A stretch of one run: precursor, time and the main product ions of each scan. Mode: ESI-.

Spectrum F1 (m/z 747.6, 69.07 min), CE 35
[689.5; 1000 / 690.5; 29 / 687.5; 26]

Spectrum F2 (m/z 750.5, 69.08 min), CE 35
[692.5; 1000 / 691.4; 345 / 734.8; 40]

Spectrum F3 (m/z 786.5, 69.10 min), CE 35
[699.4; 1000 / 419.3; 118 / 283.3; 63 / 417.4; 54 / 437.3; 44 / 415.2; 40 / 281.3; 30 / 279.3; 24]

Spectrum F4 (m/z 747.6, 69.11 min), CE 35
[689.6; 1000]

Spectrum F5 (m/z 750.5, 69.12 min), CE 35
[692.6; 1000 / 691.5; 424 / 690.5; 62 / 228.3; 22]

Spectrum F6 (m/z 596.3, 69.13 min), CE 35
[536.3; 1000 / 537.2; 372 / 518.3; 339 / 519.4; 182 / 293.3; 157 / 532.3; 155 / 533.5; 61 / 294.2; 52 / 449.2; 42 / 473.2; 40 / 447.3; 38 / 307.4; 31 / 517.2; 21 / 474.4; 20]

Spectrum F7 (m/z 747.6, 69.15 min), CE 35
[688.6; 1000 / 687.6; 236]

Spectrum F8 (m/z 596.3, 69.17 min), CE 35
[536.3; 1000 / 537.3; 396 / 518.3; 333 / 519.4; 203 / 293.2; 159 / 532.3; 145 / 473.5; 51 / 533.4; 51 / 294.3; 50 / 307.3; 37 / 447.4; 35]

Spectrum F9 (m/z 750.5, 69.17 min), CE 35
[692.6; 1000 / 691.5; 418 / 690.2; 94 / 621.2; 34 / 305.2; 32 / 227.4; 30]

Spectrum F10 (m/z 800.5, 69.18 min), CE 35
[740.5; 1000 / 739.9; 97 / 713.1; 54 / 724.9; 28 / 764.1; 27 / 323.5; 22]

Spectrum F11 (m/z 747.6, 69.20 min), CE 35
[688.6; 1000 / 687.6; 535]

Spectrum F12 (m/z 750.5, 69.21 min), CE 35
[691.5; 1000 / 690.5; 383]

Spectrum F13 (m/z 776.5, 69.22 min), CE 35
[717.4; 1000 / 716.6; 247 / 687.7; 35 / 733.1; 33]

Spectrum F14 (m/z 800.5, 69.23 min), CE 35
[740.4; 1000 / 713.6; 41 / 764.5; 25 / 756.7; 24]

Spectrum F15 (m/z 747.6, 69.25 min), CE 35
[688.7; 1000 / 687.6; 630]

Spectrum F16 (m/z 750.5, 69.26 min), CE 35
[691.5; 1000 / 690.5; 893]

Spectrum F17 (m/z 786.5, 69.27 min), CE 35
[699.4; 1000 / 700.4; 698 / 419.3; 126 / 417.3; 79 / 420.4; 53 / 283.3; 50 / 415.3; 41 / 437.4; 40 / 279.3; 28]

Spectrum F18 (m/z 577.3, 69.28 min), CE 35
[531.2; 1000 / 253.1; 288 / 295.3; 42 / 559.2; 32 / 541.4; 20]

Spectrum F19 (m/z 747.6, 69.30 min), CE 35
[687.6; 1000]

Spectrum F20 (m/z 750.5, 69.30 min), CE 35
[691.4; 1000 / 690.4; 538]

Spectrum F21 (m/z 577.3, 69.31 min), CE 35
[531.3; 1000 / 253.2; 305 / 295.3; 75 / 542.4; 24 / 533.2; 21]

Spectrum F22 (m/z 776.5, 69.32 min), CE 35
[716.5; 1000 / 281.3; 24 / 688.5; 21]

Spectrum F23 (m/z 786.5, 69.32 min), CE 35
[699.4; 1000 / 700.4; 697 / 419.2; 173 / 283.4; 85 / 420.4; 65 / 417.3; 61 / 437.3; 30 / 281.3; 25 / 415.2; 21]

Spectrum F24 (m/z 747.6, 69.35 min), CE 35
[687.6; 1000]

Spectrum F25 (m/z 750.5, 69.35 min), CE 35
[690.6; 1000 / 689.8; 791 / 688.5; 33]

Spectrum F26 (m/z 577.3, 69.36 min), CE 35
[531.3; 1000 / 253.2; 210 / 295.3; 33 / 559.5; 21]

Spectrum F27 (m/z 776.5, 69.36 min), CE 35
[716.5; 1000]

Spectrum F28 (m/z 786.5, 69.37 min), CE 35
[699.5; 1000 / 700.5; 920 / 419.3; 157 / 420.4; 106 / 417.2; 89 / 283.4; 79 / 437.3; 69 / 281.4; 49 / 415.4; 46 / 418.4; 34 / 279.4; 27 / 435.3; 26 / 438.4; 21 / 284.3; 21]

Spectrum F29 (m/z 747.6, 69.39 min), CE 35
[687.6; 1000]

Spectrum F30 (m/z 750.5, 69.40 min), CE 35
[690.5; 1000 / 689.7; 656]

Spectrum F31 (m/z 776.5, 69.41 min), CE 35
[716.6; 1000 / 716.0; 77]

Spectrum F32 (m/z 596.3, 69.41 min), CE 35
[536.4; 1000 / 518.4; 469 / 293.4; 231 / 535.5; 219 / 532.3; 144 / 447.3; 61 / 473.4; 53 / 517.5; 48 / 550.3; 47 / 307.2; 32 / 560.1; 32 / 375.3; 26 / 474.3; 25 / 315.1; 23 / 357.2; 21]

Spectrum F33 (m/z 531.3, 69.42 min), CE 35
[253.0; 1000 / 295.3; 500 / 496.2; 215 / 495.4; 75 / 514.1; 32 / 494.1; 27 / 480.7; 23 / 485.2; 20]

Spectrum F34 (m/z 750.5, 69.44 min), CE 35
[690.5; 1000 / 689.7; 568]

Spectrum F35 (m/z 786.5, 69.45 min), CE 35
[699.4; 1000 / 419.4; 148 / 283.4; 80 / 417.3; 63 / 437.3; 39 / 415.3; 37 / 281.4; 29 / 279.3; 21]

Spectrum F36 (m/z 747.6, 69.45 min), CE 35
[689.6; 1000 / 688.6; 173 / 687.7; 50]

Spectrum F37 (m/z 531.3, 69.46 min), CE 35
[253.1; 1000 / 295.2; 452 / 496.2; 158 / 459.9; 120 / 513.2; 47 / 495.2; 36 / 485.2; 35 / 493.1; 27 / 458.3; 26 / 473.3; 21]

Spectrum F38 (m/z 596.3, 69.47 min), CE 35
[536.4; 1000 / 518.3; 437 / 535.7; 312 / 532.3; 226 / 293.4; 173 / 473.3; 65 / 447.2; 57 / 375.2; 57 / 315.2; 42 / 279.6; 36 / 550.3; 34 / 449.4; 32 / 474.3; 30 / 578.1; 30 / 267.1; 27 / 242.2; 23 / 307.3; 21]

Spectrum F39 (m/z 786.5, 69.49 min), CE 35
[699.4; 1000 / 419.3; 133 / 417.4; 53 / 283.2; 53 / 281.3; 47 / 415.3; 44 / 437.3; 37 / 279.3; 22]

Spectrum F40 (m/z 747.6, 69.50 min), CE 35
[689.6; 1000 / 688.8; 277 / 688.0; 71]

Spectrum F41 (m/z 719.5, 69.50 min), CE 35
[659.5; 1000]

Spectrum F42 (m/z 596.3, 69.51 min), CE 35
[536.3; 1000 / 518.3; 381 / 293.3; 191 / 532.3; 159 / 473.3; 51 / 307.3; 49 / 560.1; 42 / 474.3; 34 / 447.1; 30 / 578.2; 26 / 267.1; 24]

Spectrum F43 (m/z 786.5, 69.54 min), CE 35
[699.4; 1000 / 419.3; 128 / 417.4; 76 / 283.3; 68 / 437.4; 41 / 281.4; 35 / 415.3; 33 / 279.3; 26]

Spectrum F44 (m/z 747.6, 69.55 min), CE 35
[689.6; 1000 / 688.8; 201]

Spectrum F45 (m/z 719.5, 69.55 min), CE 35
[659.5; 1000]

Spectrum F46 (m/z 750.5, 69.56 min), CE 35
[692.6; 1000 / 691.5; 188 / 690.7; 25]

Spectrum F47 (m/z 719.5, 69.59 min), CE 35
[659.5; 1000]

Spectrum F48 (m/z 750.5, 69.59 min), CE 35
[692.6; 1000 / 691.7; 447 / 690.3; 81 / 714.7; 24]

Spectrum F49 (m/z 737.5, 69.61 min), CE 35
[687.6; 1000]

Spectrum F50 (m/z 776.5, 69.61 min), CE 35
[717.5; 1000 / 716.4; 134 / 687.6; 107]

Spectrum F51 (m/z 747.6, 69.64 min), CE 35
[688.7; 1000 / 687.6; 220]

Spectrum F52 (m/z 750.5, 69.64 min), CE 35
[691.6; 1000 / 690.9; 482]

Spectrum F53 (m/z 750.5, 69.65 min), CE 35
[692.6; 1000 / 691.5; 343 / 690.6; 47]

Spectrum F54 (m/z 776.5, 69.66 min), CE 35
[717.6; 1000 / 716.7; 335 / 687.6; 123]

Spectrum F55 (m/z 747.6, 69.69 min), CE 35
[688.7; 1000 / 687.8; 226]

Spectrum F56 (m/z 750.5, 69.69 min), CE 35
[691.5; 1000 / 690.4; 548]

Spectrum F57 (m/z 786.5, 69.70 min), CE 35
[700.5; 1000 / 699.5; 938 / 419.3; 193 / 420.2; 77 / 417.3; 59 / 415.3; 57 / 283.4; 53 / 437.3; 42 / 281.3; 40 / 279.3; 32 / 284.3; 26 / 416.4; 23 / 418.2; 21]

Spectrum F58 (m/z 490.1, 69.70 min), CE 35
[454.2; 1000 / 455.2; 21]

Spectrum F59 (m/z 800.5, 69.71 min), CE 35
[740.4; 1000 / 713.6; 37]

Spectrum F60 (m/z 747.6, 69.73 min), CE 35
[687.6; 1000]

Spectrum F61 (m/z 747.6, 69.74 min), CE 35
[688.6; 1000 / 687.7; 173]

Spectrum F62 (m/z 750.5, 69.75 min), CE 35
[691.5; 1000 / 690.5; 707]

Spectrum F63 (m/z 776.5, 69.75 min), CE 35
[716.6; 1000 / 688.4; 37]

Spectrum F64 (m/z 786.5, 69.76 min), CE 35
[700.4; 1000 / 699.4; 990 / 419.3; 133 / 417.3; 83 / 437.2; 59 / 415.3; 58 / 420.3; 57 / 283.4; 51 / 281.4; 39 / 418.6; 32 / 438.4; 28 / 280.6; 22]

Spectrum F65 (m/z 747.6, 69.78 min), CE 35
[687.6; 1000]

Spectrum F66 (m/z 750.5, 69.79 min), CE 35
[690.5; 1000 / 689.8; 944]

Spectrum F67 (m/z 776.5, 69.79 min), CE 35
[716.5; 1000 / 688.5; 26]

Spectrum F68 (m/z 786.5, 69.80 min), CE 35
[699.5; 1000 / 700.4; 724 / 419.2; 180 / 283.2; 66 / 417.3; 58 / 437.3; 46 / 420.4; 38 / 415.2; 32 / 281.3; 28 / 435.3; 21]

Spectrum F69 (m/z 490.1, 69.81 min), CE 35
[454.2; 1000 / 455.1; 30 / 452.1; 25]

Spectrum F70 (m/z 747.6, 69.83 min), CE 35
[687.6; 1000]

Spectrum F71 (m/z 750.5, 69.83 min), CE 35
[690.4; 1000 / 689.7; 381 / 689.0; 36]

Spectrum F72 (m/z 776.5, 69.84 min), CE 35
[716.4; 1000]

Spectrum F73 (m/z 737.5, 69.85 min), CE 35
[687.6; 1000]

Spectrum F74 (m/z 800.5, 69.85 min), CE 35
[740.5; 1000 / 713.5; 21]

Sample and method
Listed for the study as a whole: food metagenome, blank sample
Acquired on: LTQ-FT (Thermo Fisher Scientific)
Sample: food: Bread; organism: food metagenome
Project: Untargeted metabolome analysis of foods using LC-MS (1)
